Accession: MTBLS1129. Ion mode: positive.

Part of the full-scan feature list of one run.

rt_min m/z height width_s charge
3.35 715.509 1.3e4 3 -
3.35 715.345 1.1e4 2 3
3.35 858.809 9.4e3 2 -
3.35 858.016 5.5e3 3 1
3.35 866.196 4.4e3 2 -
3.35 679.854 4.4e3 3 -
3.35 240.150 1.9e4 2 -
3.35 694.170 1.5e4 2 -
3.35 840.393 6.0e3 2 -
3.35 840.584 5.1e3 2 -
3.35 870.202 4.9e3 2 -
3.36 832.799 2.2e4 2 -
3.36 832.998 1.8e4 2 -
3.36 832.600 1.8e4 2 1
3.36 536.283 1.5e4 2 2
3.36 833.201 1.1e4 3 -
3.36 694.003 1.1e4 2 3
3.36 694.501 8.7e3 2 -
3.36 832.396 8.3e3 2 1
3.36 700.491 5.8e3 2 -
3.36 870.418 5.1e3 5 -
3.36 725.008 5.0e3 2 -
3.36 840.196 4.6e3 2 -
3.36 939.961 1.6e4 4 -
3.36 279.096 8.5e3 3 -
3.37 942.394 1.5e4 2 2
3.37 940.183 1.1e4 6 -
3.37 940.300 8.8e3 6 -
3.37 940.408 4.9e3 5 -
3.37 940.069 1.4e4 5 -
3.37 641.248 8.6e3 3 -
3.37 231.907 6.1e3 4 -
3.37 641.916 5.3e3 2 -
3.37 594.294 5.2e3 3 2
3.37 481.439 4.4e3 2 -
3.38 594.544 6.7e3 3 2
3.39 998.749 1.0e4 4 -
3.39 998.880 8.4e3 3 -
3.39 726.915 7.9e3 2 2
3.39 656.362 7.3e3 2 -
3.39 922.506 7.0e3 4 -
3.39 726.663 5.2e3 2 -
3.39 656.153 1.3e4 2 -
3.39 655.955 1.2e4 2 -
3.39 819.694 1.1e4 2 2
3.39 755.057 7.9e3 1 -
3.39 819.439 7.0e3 3 2
3.39 655.756 6.9e3 3 1
3.39 922.731 6.4e3 4 -
3.39 663.754 4.5e3 2 -
3.39 656.561 4.4e3 2 -
3.40 922.617 6.0e3 3 -
3.41 998.695 8.9e3 3 -
3.42 388.193 6.8e3 2 2
3.43 203.063 1.3e4 3 1
3.43 805.390 2.0e4 2 -
3.43 805.586 1.6e4 2 -
3.43 805.791 1.0e4 2 -
3.43 842.597 5.0e3 2 -
3.43 812.970 4.5e3 3 -
3.44 805.190 1.6e4 2 1
3.44 804.984 8.2e3 2 1
3.44 812.782 4.7e3 2 -
3.46 257.975 4.4e3 4 -
3.46 273.955 4.4e3 4 -
3.47 255.942 1.2e4 4 -
3.47 160.986 1.1e4 67 -
3.47 724.855 5.3e3 2 -
3.48 563.123 4.4e3 2 -
3.48 304.247 8.3e3 2 1
3.48 272.936 7.7e3 3 -
3.48 720.791 5.6e3 3 2
3.48 844.013 4.7e3 2 -
3.48 701.817 4.6e3 2 2
3.48 844.211 4.4e3 2 -
3.48 273.951 4.3e3 3 -
3.49 218.151 5.7e3 27 -
3.50 199.187 4.8e3 176 -
3.50 255.945 1.3e4 11 -
3.50 331.209 8.8e3 4 1
3.50 98.983 4.6e3 2 -
3.51 177.955 5.5e3 5 -
3.52 198.941 1.9e4 1 -
3.52 188.920 1.4e4 1 -
3.52 318.878 1.2e4 3 -
3.52 231.907 7.9e3 9 -
3.52 280.095 7.7e3 2 -
3.52 168.024 4.3e3 85 -
3.54 171.148 3.6e4 2 1
3.54 193.129 4.6e3 3 -
3.55 712.053 2.3e4 2 3
3.56 678.576 3.5e4 2 1
3.56 848.214 2.7e4 2 1
3.56 847.963 2.7e4 2 2
3.56 678.974 2.1e4 3 -
3.56 678.373 1.9e4 2 1
3.56 847.713 1.5e4 3 1
3.56 679.179 1.2e4 3 -
3.56 686.564 6.0e3 2 -
3.56 685.962 5.7e3 2 -
